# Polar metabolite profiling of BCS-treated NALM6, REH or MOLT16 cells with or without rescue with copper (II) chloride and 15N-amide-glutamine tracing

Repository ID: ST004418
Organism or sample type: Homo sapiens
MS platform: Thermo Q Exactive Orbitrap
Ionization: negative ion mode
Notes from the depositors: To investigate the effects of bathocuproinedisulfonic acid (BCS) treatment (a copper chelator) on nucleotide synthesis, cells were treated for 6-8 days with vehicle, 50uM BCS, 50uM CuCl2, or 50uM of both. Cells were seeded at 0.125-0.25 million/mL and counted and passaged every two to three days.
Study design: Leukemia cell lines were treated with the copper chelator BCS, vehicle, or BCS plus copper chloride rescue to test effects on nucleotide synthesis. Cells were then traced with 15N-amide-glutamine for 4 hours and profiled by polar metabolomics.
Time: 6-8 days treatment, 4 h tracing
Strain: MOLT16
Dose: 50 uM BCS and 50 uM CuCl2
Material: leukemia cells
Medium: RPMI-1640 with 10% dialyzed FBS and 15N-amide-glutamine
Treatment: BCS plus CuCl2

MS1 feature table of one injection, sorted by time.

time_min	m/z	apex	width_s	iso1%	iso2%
3.00	650.041	2.3e5	10	-	-
3.00	286.920	1.9e5	11	-	-
3.00	149.001	1.9e5	15	-	-
3.00	415.008	1.7e5	25	-	-
3.02	199.984	1.4e6	28	-	-
3.02	397.948	1.0e6	24	18	-
3.02	340.033	5.9e5	19	12	-
3.02	563.020	5.8e5	23	-	-
3.02	135.099	5.7e5	21	-	-
3.02	533.993	4.1e5	20	-	-
3.02	526.133	3.8e5	13	25	-
3.02	179.047	3.6e5	31	-	-
3.02	354.030	3.2e5	17	-	-
3.02	299.041	3.1e5	17	-	-
3.02	122.035	2.3e5	15	-	-
3.05	135.053	7.6e5	13	-	-
3.05	219.042	4.4e5	22	-	-
3.05	198.987	1.9e5	23	-	-
3.07	135.016	4.5e5	12	-	-
3.07	253.047	3.7e5	20	-	-
3.07	108.005	1.9e5	31	-	-
3.07	149.995	1.6e5	9	-	-
3.07	293.079	1.6e5	29	-	-
3.07	176.030	1.5e5	7	-	-
3.10	198.991	2.2e6	29	11	-
3.10	129.032	2.3e5	60	-	-
3.10	151.995	2.3e5	32	-	-
3.10	197.997	2.3e5	18	-	-
3.10	198.042	2.0e5	16	-	-
3.10	350.046	1.6e5	17	-	-
3.10	849.606	1.6e5	6	-	-
3.10	425.004	1.4e5	20	-	-
3.12	209.058	7.2e5	26	-	-
3.12	197.979	2.5e5	22	-	-
3.12	165.998	2.3e5	45	-	-
3.12	399.943	1.7e5	22	-	-
3.12	135.066	1.7e5	7	-	-
3.15	178.985	2.7e5	26	-	-
3.15	578.073	2.4e5	11	36	-
3.15	854.593	1.6e5	19	-	-
3.15	251.068	1.4e5	19	-	-
3.17	490.882	1.1e6	38	19	-
3.17	367.018	4.2e5	6	-	-
3.17	366.352	4.1e5	5	74	-
3.17	223.986	6.6e5	72	-	-
3.17	340.014	3.6e5	15	-	-
3.17	202.037	3.4e5	16	-	-
3.17	149.002	1.9e5	10	-	-
3.17	205.161	1.4e5	9	-	-
3.19	564.004	4.4e5	15	25	6
3.22	175.053	2.0e5	23	-	-
3.22	100.986	1.5e5	13	-	-
3.24	163.053	6.4e5	57	-	-
3.24	458.877	1.6e5	28	-	-
3.24	93.035	1.5e5	12	-	-
3.27	180.989	1.8e6	88	-	-
3.27	290.980	3.9e5	25	-	-
3.27	287.998	2.9e5	22	-	-
3.27	492.877	2.6e5	31	-	-
3.27	83.025	1.7e5	43	-	-
3.27	178.930	1.6e5	22	-	-
3.29	124.993	1.9e6	6	-	-
3.29	193.063	7.3e5	39	-	-
3.29	441.079	2.0e5	29	-	-
3.29	135.054	1.8e5	7	-	-
3.29	480.892	1.6e5	20	-	-
3.29	159.068	1.6e5	9	-	-
3.32	135.032	1.2e6	22	-	-
3.32	378.990	9.5e5	24	19	-
3.32	194.012	7.0e5	74	-	-
3.32	171.014	4.2e5	13	-	-
3.32	392.987	3.4e5	35	11	-
3.32	179.001	2.6e5	25	-	-
3.32	179.992	2.5e5	15	-	-
3.32	204.977	2.5e5	12	-	-
3.32	167.000	2.2e5	15	-	-
3.32	413.960	2.1e5	14	-	-
3.32	94.996	2.0e5	7	-	-
3.32	149.995	1.8e5	6	-	-
3.32	151.007	1.4e5	9	-	-
3.34	381.971	1.6e6	32	22	11
3.34	152.000	4.8e5	22	-	-
3.34	512.063	4.2e5	31	-	-
3.34	177.998	1.9e5	18	-	-
3.34	115.042	1.8e5	6	-	-
3.34	135.947	1.7e5	57	-	-
3.34	301.996	1.6e5	6	-	-
3.37	149.999	1.9e6	93	-	-
3.37	117.021	1.5e6	15	-	-
3.37	89.025	1.5e6	17	-	-
3.37	150.991	1.2e6	88	-	-
3.37	412.956	1.1e6	22	-	-
3.37	161.011	8.9e5	15	-	-
3.37	186.006	6.7e5	15	-	-
3.37	87.045	3.4e5	25	-	-
3.37	122.997	2.9e5	63	-	-
3.37	366.352	2.0e5	3	-	-
3.37	410.020	1.4e5	22	-	-
3.37	744.556	1.4e5	6	-	-
3.38	443.095	6.7e5	55	-	-
3.38	437.013	1.4e5	20	-	-
3.39	216.934	5.3e5	35	-	-
3.39	414.921	3.5e5	33	-	-
3.39	213.983	2.4e5	19	-	-
3.39	106.997	2.2e5	12	-	-
3.39	96.960	2.0e5	16	-	-
3.39	414.072	1.5e5	13	-	-
3.41	396.999	1.3e6	32	-	-
3.41	209.004	3.1e5	50	-	-
3.41	888.852	2.1e5	9	-	-
3.41	172.955	1.8e5	6	-	-
3.41	584.909	1.8e5	12	-	-
3.41	186.966	1.5e5	6	-	-
3.44	448.920	5.4e5	19	-	-
3.44	368.975	1.7e5	23	-	-
3.44	135.017	1.5e5	9	-	-
3.44	139.053	1.4e5	10	-	-
3.44	311.169	1.4e5	4	-	-
3.46	552.937	4.5e5	16	32	-
3.46	256.047	5.6e5	44	6	-
3.46	165.994	4.1e5	69	-	-
3.46	286.057	3.5e5	17	-	-
3.46	152.997	3.4e5	12	-	-
3.46	370.036	3.2e5	22	-	-
3.46	398.003	2.3e5	27	-	-
3.46	135.100	1.7e5	15	-	-
3.49	886.855	4.8e5	19	-	-
3.49	71.014	3.9e5	25	-	-
3.49	126.991	2.8e5	10	-	-
3.49	187.949	2.7e5	20	-	-
3.49	166.986	2.6e5	59	-	-
3.49	184.897	2.2e5	13	-	-
3.49	229.036	2.0e5	13	-	-
3.49	86.025	1.7e5	13	-	-
3.49	878.862	1.6e5	7	-	-
3.49	148.025	1.6e5	6	-	-
3.49	269.031	1.4e5	7	-	-
3.51	366.980	1.3e6	36	-	-
3.51	150.987	1.2e6	33	-	-
3.51	260.923	9.0e5	26	-	-
3.51	154.016	7.1e5	32	-	-
3.51	211.074	6.1e5	19	-	-
3.51	95.014	4.1e5	20	-	-
3.51	183.042	3.3e5	20	-	-
3.51	404.930	2.4e5	16	-	-
3.51	137.980	2.3e5	12	-	-
3.51	179.992	1.9e5	7	-	-
3.51	84.009	1.7e5	6	-	-
3.51	260.035	1.6e5	10	-	-
3.51	149.995	1.5e5	12	-	-
3.53	426.698	3.8e5	6	-	-
3.54	151.965	1.8e6	41	-	-
3.54	184.970	5.7e5	9	-	-
3.54	876.865	5.2e5	16	-	-
3.54	94.996	4.9e5	13	-	-
3.54	115.005	4.4e5	20	-	-
3.54	98.025	3.4e5	45	-	-
3.54	145.016	3.0e5	38	-	-
3.54	140.991	2.8e5	10	-	-
3.54	414.938	2.8e5	13	-	-
3.54	156.014	2.7e5	16	-	-
3.54	116.966	2.4e5	9	-	-
3.54	286.920	1.6e5	12	-	-
3.54	244.083	1.4e5	3	-	-
3.55	426.968	1.2e6	29	-	-
3.56	430.929	1.2e6	33	-	-
3.56	152.984	5.1e5	17	-	-
3.56	183.954	2.9e5	12	-	-
3.56	260.003	2.4e5	4	-	-
3.56	154.913	2.1e5	6	-	-
3.56	135.947	1.6e5	6	-	-
3.56	311.089	1.4e5	7	-	-
3.56	449.924	1.4e5	9	-	-
3.58	426.962	7.9e5	23	-	-
3.58	130.024	2.1e6	13	-	-
3.58	73.030	1.5e6	14	-	-
3.58	856.881	8.1e5	17	-	-
3.58	122.009	7.6e5	85	-	-
3.58	83.014	5.9e5	15	-	-
3.58	127.005	5.0e5	13	-	-
3.58	131.025	4.0e5	10	-	-
3.58	185.030	3.4e5	6	-	-
3.58	154.971	3.1e5	10	-	-
3.58	198.978	3.0e5	10	-	-
3.58	295.964	2.7e5	17	-	-
3.58	153.988	2.3e5	20	-	-
3.58	92.998	2.2e5	13	-	-
3.58	129.059	2.0e5	6	-	-
3.58	241.218	1.9e5	3	-	-
3.58	172.000	1.9e5	6	-	-
3.60	268.047	7.0e5	23	-	-
3.60	258.978	1.8e5	4	-	-
3.61	114.970	2.3e6	46	-	-
3.61	136.996	1.2e6	86	-	-
3.61	155.964	9.1e5	16	-	-
3.61	141.021	9.1e5	35	-	-
3.61	85.030	5.7e5	25	-	-
3.61	427.178	3.8e5	6	-	-
3.61	186.966	2.9e5	13	-	-
3.63	141.957	1.1e6	22	-	-
